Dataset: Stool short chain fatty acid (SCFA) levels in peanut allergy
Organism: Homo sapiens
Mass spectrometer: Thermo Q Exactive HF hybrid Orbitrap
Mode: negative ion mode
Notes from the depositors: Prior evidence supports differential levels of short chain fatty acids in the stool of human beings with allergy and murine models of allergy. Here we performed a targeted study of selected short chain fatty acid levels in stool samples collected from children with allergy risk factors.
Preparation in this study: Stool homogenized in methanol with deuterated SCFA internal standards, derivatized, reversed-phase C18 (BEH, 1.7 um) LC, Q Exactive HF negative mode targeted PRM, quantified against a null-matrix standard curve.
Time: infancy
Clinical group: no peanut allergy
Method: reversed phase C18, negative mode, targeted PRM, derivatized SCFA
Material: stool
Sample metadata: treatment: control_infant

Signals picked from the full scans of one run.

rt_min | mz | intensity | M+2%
4.52 | 166.9072 | 1.5e4 | -
4.52 | 169.0863 | 5.4e3 | -
4.53 | 151.0392 | 7.4e3 | -
4.53 | 155.8733 | 5.5e3 | -
4.53 | 178.9936 | 9.3e3 | -
4.53 | 324.9429 | 6.9e3 | -
4.53 | 259.9194 | 6.7e3 | -
4.53 | 387.8766 | 6.5e3 | -
4.53 | 347.9425 | 6.1e3 | -
4.54 | 384.8627 | 5.8e3 | -
4.54 | 168.9055 | 5.1e3 | -
4.54 | 174.9142 | 2.6e4 | -
4.54 | 235.8619 | 2.3e4 | -
4.54 | 199.9392 | 1.2e4 | -
4.54 | 354.8964 | 9.5e3 | -
4.54 | 244.8882 | 8.5e3 | -
4.54 | 290.8738 | 6.8e3 | -
4.54 | 377.8674 | 5.9e3 | -
4.54 | 351.9172 | 5.9e3 | -
4.54 | 195.9272 | 5.7e3 | -
4.54 | 237.8975 | 5.4e3 | -
4.54 | 194.9326 | 5.1e3 | -
4.55 | 286.9701 | 2.9e4 | -
4.55 | 294.9152 | 9.2e3 | -
4.55 | 333.8951 | 8.2e3 | -
4.55 | 181.9466 | 7.9e3 | -
4.55 | 182.9454 | 7.4e3 | -
4.55 | 433.8372 | 6.1e3 | -
4.55 | 189.9206 | 5.7e3 | -
4.55 | 246.9653 | 1.5e4 | -
4.55 | 215.9263 | 9.2e3 | -
4.55 | 214.9702 | 6.4e3 | -
4.55 | 201.8947 | 6.2e3 | -
4.55 | 326.8800 | 6.0e3 | -
4.56 | 182.9211 | 2.1e4 | -
4.56 | 180.9292 | 1.2e4 | -
4.56 | 235.9885 | 1.2e4 | -
4.56 | 207.8777 | 1.1e4 | -
4.56 | 353.8561 | 7.9e3 | -
4.56 | 208.9532 | 6.9e3 | -
4.56 | 338.8594 | 6.4e3 | -
4.56 | 254.9416 | 5.5e3 | -
4.56 | 344.8222 | 5.4e3 | -
4.56 | 363.8891 | 8.2e3 | -
4.56 | 306.8592 | 7.3e3 | -
4.56 | 285.9271 | 6.1e3 | -
4.56 | 244.9603 | 5.3e3 | -
4.57 | 166.0137 | 1.3e4 | -
4.57 | 355.8558 | 1.1e4 | -
4.57 | 438.2299 | 8.1e3 | -
4.57 | 320.8913 | 6.5e3 | -
4.57 | 195.9066 | 5.4e3 | -
4.57 | 160.8413 | 1.4e4 | -
4.57 | 184.8967 | 8.6e3 | -
4.57 | 180.8124 | 8.4e3 | -
4.57 | 169.8331 | 6.1e3 | -
4.58 | 293.0614 | 1.6e4 | -
4.58 | 278.9713 | 8.5e3 | -
4.58 | 365.9026 | 7.2e3 | -
4.58 | 366.9310 | 7.1e3 | -
4.58 | 357.8578 | 6.7e3 | -
4.58 | 261.9142 | 5.6e3 | -
4.58 | 385.8683 | 5.2e3 | -
4.58 | 182.9210 | 1.5e4 | -
4.58 | 376.9042 | 5.9e3 | -
4.58 | 222.9193 | 5.7e3 | -
4.58 | 273.8848 | 5.3e3 | -
4.58 | 333.9298 | 4.8e3 | -
4.59 | 207.0508 | 7.4e3 | -
4.59 | 211.9142 | 5.9e3 | -
4.59 | 383.8519 | 6.8e3 | -
4.59 | 276.9800 | 6.1e3 | -
4.59 | 184.0246 | 5.0e3 | -
4.60 | 349.8429 | 5.9e3 | -
4.60 | 371.9196 | 5.8e3 | -
4.60 | 201.9057 | 5.0e3 | -
4.60 | 185.0062 | 9.0e3 | -
4.60 | 214.9702 | 6.6e3 | -
4.60 | 284.9549 | 5.7e3 | -
4.60 | 317.8924 | 5.0e3 | -
4.61 | 213.9636 | 8.7e3 | -
4.61 | 324.9429 | 5.8e3 | -
4.61 | 207.9846 | 1.0e4 | -
4.61 | 310.1162 | 9.8e3 | -
4.61 | 238.8709 | 6.8e3 | -
4.61 | 155.8733 | 5.3e3 | -
4.62 | 185.0272 | 9.9e3 | -
4.62 | 195.9242 | 6.1e3 | -
4.62 | 169.0863 | 8.4e3 | -
4.62 | 320.8714 | 7.1e3 | -
4.62 | 249.9049 | 6.8e3 | -
4.62 | 344.9795 | 5.0e3 | -
4.63 | 420.9073 | 8.8e3 | -
4.63 | 163.0393 | 6.1e3 | -
4.63 | 231.8713 | 5.3e3 | -
4.63 | 287.9130 | 7.2e3 | -
4.63 | 231.9555 | 5.8e3 | -
4.63 | 182.9211 | 1.7e4 | -
4.63 | 166.0137 | 9.4e3 | -
4.63 | 314.8742 | 6.8e3 | -
4.63 | 270.9488 | 5.3e3 | -
4.64 | 248.9095 | 7.4e3 | -
4.64 | 240.9248 | 6.7e3 | -
4.64 | 296.8905 | 6.6e3 | -
4.64 | 319.8891 | 6.4e3 | -
4.64 | 489.8717 | 9.1e3 | -
4.64 | 204.9365 | 5.7e3 | -
4.65 | 353.8565 | 7.9e3 | -
4.65 | 391.8885 | 6.7e3 | -
4.65 | 434.8745 | 5.9e3 | -
4.65 | 249.0305 | 5.8e3 | -
4.65 | 268.8687 | 5.1e3 | -
4.65 | 447.9100 | 7.1e3 | -
4.65 | 181.8970 | 4.9e3 | -
4.66 | 174.9968 | 2.6e4 | -
4.66 | 199.8993 | 2.1e4 | -
4.66 | 181.0161 | 1.3e4 | -
4.66 | 196.9465 | 1.1e4 | -
4.66 | 177.1286 | 1.0e4 | -
4.66 | 166.9259 | 9.9e3 | -
4.66 | 342.9479 | 9.2e3 | -
4.66 | 463.8965 | 7.1e3 | -
4.66 | 385.9395 | 6.3e3 | -
4.66 | 334.8809 | 5.7e3 | -
4.66 | 166.0137 | 1.0e4 | -
4.66 | 384.8755 | 8.4e3 | -
4.66 | 387.8762 | 5.8e3 | -
4.66 | 155.0706 | 5.7e3 | -
4.66 | 211.9078 | 5.6e3 | -
4.66 | 456.8794 | 5.6e3 | -
4.66 | 226.8976 | 5.4e3 | -
4.66 | 271.9021 | 7.9e3 | -
4.67 | 333.8956 | 8.6e3 | -
4.67 | 154.9228 | 6.8e3 | -
4.67 | 365.8494 | 6.3e3 | -
4.67 | 230.8999 | 5.9e3 | -
4.67 | 228.9940 | 5.8e3 | -
4.67 | 329.9376 | 5.0e3 | -
4.67 | 182.9211 | 2.1e4 | -
4.67 | 402.8992 | 1.1e4 | -
4.67 | 400.9098 | 7.1e3 | -
4.67 | 318.9525 | 6.2e3 | -
4.67 | 393.8500 | 5.4e3 | -
4.67 | 419.8888 | 5.1e3 | -
4.68 | 384.8628 | 6.4e3 | -
4.68 | 453.8559 | 6.9e3 | -
4.68 | 267.9090 | 6.4e3 | -
4.69 | 226.9003 | 7.8e3 | -
4.69 | 195.9066 | 6.7e3 | -
4.69 | 292.8706 | 6.0e3 | -
4.69 | 483.8548 | 5.8e3 | -
4.69 | 171.9404 | 6.8e3 | -
4.69 | 288.9148 | 6.5e3 | -
4.70 | 254.0784 | 1.6e4 | -
4.70 | 432.9815 | 9.9e3 | -
4.70 | 296.8906 | 7.4e3 | -
4.70 | 397.0049 | 6.3e3 | -
4.70 | 182.9211 | 1.8e4 | -
4.70 | 445.0075 | 1.7e4 | -
4.70 | 430.9846 | 7.3e3 | -
4.70 | 283.9543 | 7.1e3 | -
4.70 | 395.0076 | 6.7e3 | -
4.70 | 327.8598 | 6.1e3 | -
4.70 | 165.9299 | 6.0e3 | -
4.70 | 240.9029 | 5.4e3 | -
4.71 | 169.0499 | 6.4e3 | -
4.71 | 181.1538 | 1.5e4 | -
4.71 | 353.8576 | 9.7e3 | -
4.71 | 168.9195 | 5.4e3 | -
4.71 | 218.9633 | 5.4e3 | -
4.72 | 235.8622 | 2.0e4 | -
4.72 | 207.8776 | 1.0e4 | -
4.72 | 190.9041 | 7.5e3 | -
4.72 | 240.9247 | 6.4e3 | -
4.72 | 174.9146 | 2.6e4 | -
4.72 | 180.9293 | 1.4e4 | -
4.72 | 433.8372 | 7.7e3 | -
4.73 | 254.9266 | 8.3e3 | -
4.73 | 395.9618 | 7.4e3 | -
4.73 | 365.9026 | 7.2e3 | -
4.73 | 363.8892 | 6.9e3 | -
4.73 | 168.9055 | 6.4e3 | -
4.73 | 252.8835 | 6.2e3 | -
4.73 | 203.0558 | 1.8e4 | -
4.73 | 365.8894 | 1.6e4 | -
4.73 | 293.0895 | 1.5e4 | -
4.73 | 390.8923 | 8.0e3 | -
4.73 | 306.8592 | 7.5e3 | -
4.73 | 213.8874 | 7.0e3 | -
4.73 | 265.9279 | 6.9e3 | -
4.73 | 209.9290 | 6.0e3 | -
4.73 | 168.9232 | 5.5e3 | -
4.73 | 195.9255 | 5.3e3 | -
4.73 | 379.8399 | 5.3e3 | -
4.73 | 341.8663 | 5.2e3 | -
4.74 | 271.0439 | 1.2e4 | -
4.74 | 211.9142 | 5.7e3 | -
4.74 | 282.8801 | 6.6e3 | -
4.74 | 324.9085 | 6.3e3 | -
4.74 | 283.9545 | 6.0e3 | -
4.74 | 177.9403 | 4.8e3 | -
4.75 | 314.8743 | 7.5e3 | -
4.75 | 228.9940 | 7.2e3 | -
4.75 | 290.8738 | 7.0e3 | -
4.75 | 236.1040 | 6.9e3 | -
4.75 | 259.9195 | 5.1e3 | -
4.75 | 308.9122 | 5.0e3 | -
4.75 | 182.9211 | 2.0e4 | -
4.75 | 244.9603 | 7.1e3 | -
4.75 | 228.9635 | 6.5e3 | -
4.75 | 481.8773 | 6.1e3 | -
4.75 | 169.0863 | 5.7e3 | -
4.75 | 240.9029 | 5.7e3 | -
4.75 | 274.9606 | 5.5e3 | -
4.75 | 188.9490 | 5.5e3 | -
4.76 | 278.9713 | 7.7e3 | -
4.76 | 223.9180 | 6.8e3 | -
4.76 | 155.0705 | 5.1e3 | -
4.77 | 385.8682 | 6.4e3 | -
4.77 | 235.9929 | 5.9e3 | -
4.77 | 191.1073 | 5.2e3 | -
4.77 | 235.8611 | 1.8e4 | -
4.77 | 230.8999 | 7.6e3 | -
4.77 | 323.9095 | 5.5e3 | -
4.77 | 182.9211 | 1.5e4 | -
4.77 | 166.0138 | 1.1e4 | -
4.77 | 150.9336 | 6.6e3 | -
4.77 | 327.8599 | 5.2e3 | -
4.77 | 154.9228 | 4.9e3 | -
4.78 | 180.8130 | 7.2e3 | -
4.78 | 434.8736 | 6.8e3 | -
4.78 | 320.8714 | 5.9e3 | -
4.78 | 334.8810 | 5.6e3 | -
4.78 | 204.9366 | 5.5e3 | -
4.78 | 198.8850 | 6.8e3 | -
4.78 | 337.8945 | 5.7e3 | -
4.79 | 303.9502 | 7.6e3 | -
4.79 | 192.8900 | 7.3e3 | -
4.79 | 297.9754 | 6.5e3 | -
4.79 | 301.8783 | 5.4e3 | -
4.79 | 163.8967 | 8.5e3 | -
4.79 | 423.8435 | 7.8e3 | -
4.79 | 242.8758 | 7.5e3 | -
4.79 | 400.9099 | 6.8e3 | -
4.79 | 352.9198 | 5.5e3 | -
4.80 | 270.9487 | 7.8e3 | -
4.80 | 215.9264 | 7.2e3 | -
4.80 | 384.8630 | 6.2e3 | -
4.80 | 189.8885 | 6.1e3 | -
4.80 | 250.8842 | 5.6e3 | -
4.80 | 329.8389 | 6.5e3 | -
4.80 | 200.9402 | 5.3e3 | -
4.81 | 224.0676 | 1.3e4 | -
4.81 | 300.9195 | 5.6e3 | -
4.81 | 365.9027 | 6.1e3 | -
4.81 | 481.8772 | 5.7e3 | -
4.81 | 224.8828 | 5.6e3 | -
4.81 | 376.9044 | 5.4e3 | -
4.81 | 274.9606 | 4.9e3 | -
4.81 | 185.9155 | 5.1e3 | -
4.82 | 231.8713 | 7.2e3 | -
4.82 | 453.8562 | 5.4e3 | -
4.82 | 303.9323 | 7.7e3 | -
4.82 | 155.8733 | 5.5e3 | -
4.83 | 182.9211 | 1.8e4 | -
4.83 | 177.9516 | 4.8e3 | -
4.83 | 235.9904 | 1.8e4 | -
4.83 | 222.9194 | 6.7e3 | -
4.83 | 265.9280 | 5.4e3 | -
4.83 | 276.9800 | 5.1e3 | -
4.83 | 165.9299 | 4.8e3 | -
4.84 | 174.9965 | 2.5e4 | -
4.84 | 323.9386 | 7.4e3 | -
4.84 | 154.9457 | 6.4e3 | -
4.84 | 356.9244 | 6.1e3 | -
4.84 | 195.9242 | 5.9e3 | -
4.84 | 447.9100 | 5.8e3 | -
4.84 | 483.8547 | 5.3e3 | -
4.84 | 181.9466 | 5.2e3 | -
4.84 | 363.8764 | 5.3e3 | -
4.85 | 180.8129 | 7.8e3 | -
4.85 | 183.9126 | 7.0e3 | -
4.85 | 285.9272 | 5.9e3 | -
4.85 | 434.8737 | 5.9e3 | -
4.85 | 284.9549 | 5.5e3 | -
4.85 | 264.9288 | 5.4e3 | -
4.85 | 218.9702 | 7.9e3 | -
4.85 | 456.8795 | 6.3e3 | -
4.86 | 176.8166 | 2.9e4 | -
4.86 | 182.9209 | 1.8e4 | -
4.86 | 315.1104 | 1.2e4 | -
4.86 | 255.8223 | 8.0e3 | -
4.86 | 226.9006 | 6.6e3 | -
4.86 | 232.7639 | 6.4e3 | -
4.86 | 282.8801 | 5.8e3 | -
4.86 | 317.8925 | 5.7e3 | -
4.86 | 353.8569 | 6.9e3 | -
4.86 | 347.9425 | 5.7e3 | -
4.86 | 445.8455 | 5.7e3 | -
4.87 | 250.8842 | 6.1e3 | -
4.87 | 322.9140 | 5.4e3 | -
4.87 | 237.9076 | 6.6e3 | -
4.87 | 447.9098 | 5.4e3 | -
4.88 | 365.8894 | 1.4e4 | -
4.88 | 192.9706 | 8.4e3 | -
4.88 | 320.8913 | 7.9e3 | -
4.88 | 475.8604 | 6.7e3 | -
4.88 | 295.9056 | 6.0e3 | -
4.88 | 308.9074 | 5.7e3 | -
4.88 | 271.9022 | 6.9e3 | -
4.88 | 189.0528 | 5.9e3 | -
4.88 | 249.0306 | 5.0e3 | -
4.88 | 327.8598 | 5.0e3 | -
4.88 | 180.8129 | 1.0e4 | -
4.88 | 211.9079 | 6.2e3 | -
4.88 | 323.9095 | 5.8e3 | -
4.88 | 316.8969 | 5.4e3 | -
4.88 | 225.0619 | 4.9e3 | -
4.89 | 257.8194 | 7.8e3 | -
4.89 | 288.9149 | 6.2e3 | -
4.89 | 433.8373 | 6.0e3 | -
4.89 | 204.9366 | 5.3e3 | -
4.89 | 274.9606 | 5.2e3 | -
4.89 | 186.9334 | 5.1e3 | -
4.90 | 174.9974 | 2.1e4 | -
4.90 | 182.9211 | 1.8e4 | -
4.90 | 213.8873 | 6.7e3 | -
4.90 | 266.9902 | 6.3e3 | -
4.90 | 283.9545 | 6.2e3 | -
4.90 | 384.8628 | 6.1e3 | -
4.90 | 214.9484 | 5.1e3 | -
4.91 | 390.8925 | 6.4e3 | -
4.91 | 237.9076 | 6.0e3 | -
4.91 | 163.0393 | 5.9e3 | -
4.92 | 197.0427 | 5.8e3 | -
4.92 | 366.8703 | 4.8e3 | -
4.93 | 422.9455 | 5.2e3 | -
4.93 | 216.9370 | 5.2e3 | -
4.94 | 327.8974 | 9.0e3 | -
4.94 | 463.8966 | 7.2e3 | -
4.94 | 339.9124 | 6.2e3 | -
4.94 | 301.8783 | 5.0e3 | -
4.94 | 207.8778 | 8.7e3 | -
4.95 | 207.0509 | 1.4e4 | -
4.95 | 362.0670 | 7.8e3 | -
4.95 | 222.9061 | 7.1e3 | -
4.95 | 282.8801 | 5.5e3 | -
4.95 | 186.8875 | 5.4e3 | -
4.95 | 380.9233 | 5.1e3 | -
4.95 | 235.8618 | 1.7e4 | -
4.95 | 182.9211 | 1.6e4 | -
4.95 | 383.8519 | 5.7e3 | -
4.95 | 203.0558 | 1.1e4 | -
4.95 | 300.9193 | 6.5e3 | -
4.95 | 169.0500 | 5.8e3 | -
4.96 | 271.0439 | 1.2e4 | -
4.96 | 265.9280 | 6.5e3 | -
4.96 | 222.9194 | 5.7e3 | -
4.96 | 220.9127 | 5.2e3 | -
4.96 | 184.9181 | 8.0e3 | -
4.96 | 332.9326 | 6.2e3 | -
4.96 | 211.9078 | 5.9e3 | -
4.96 | 240.9247 | 5.8e3 | -
4.96 | 475.8604 | 5.5e3 | -
4.97 | 186.1130 | 9.7e3 | -
4.97 | 278.8535 | 5.6e3 | -
4.97 | 235.9924 | 1.1e4 | -
4.97 | 181.0171 | 7.8e3 | -
4.97 | 296.8906 | 6.6e3 | -
4.97 | 171.9404 | 6.5e3 | -
4.97 | 226.9002 | 6.1e3 | -
4.97 | 271.9021 | 5.9e3 | -
4.98 | 270.0558 | 1.1e4 | -
4.98 | 318.9525 | 7.1e3 | -
4.98 | 324.9429 | 6.8e3 | -
4.98 | 248.8910 | 5.4e3 | -
4.98 | 282.8801 | 5.3e3 | -
4.98 | 174.9144 | 2.6e4 | -
4.98 | 166.0138 | 8.8e3 | -
4.98 | 168.9232 | 5.3e3 | -
4.98 | 267.9090 | 5.0e3 | -
4.98 | 195.9247 | 4.8e3 | -
4.98 | 237.9561 | 4.8e3 | -
4.99 | 180.9294 | 1.2e4 | -
4.99 | 232.7639 | 5.4e3 | -
4.99 | 469.9135 | 5.2e3 | -
4.99 | 284.9323 | 4.8e3 | -
4.99 | 230.8999 | 7.9e3 | -
4.99 | 214.9484 | 6.5e3 | -
4.99 | 177.9516 | 5.5e3 | -
4.99 | 184.9498 | 5.1e3 | -
4.99 | 215.9263 | 6.1e3 | -
4.99 | 460.8575 | 5.7e3 | -
4.99 | 322.9140 | 5.6e3 | -
5.00 | 151.0392 | 7.8e3 | -
5.00 | 192.9322 | 6.5e3 | -
5.00 | 204.9366 | 5.9e3 | -
5.00 | 225.0619 | 5.3e3 | -
5.00 | 199.8992 | 1.5e4 | -
5.00 | 355.8558 | 8.1e3 | -
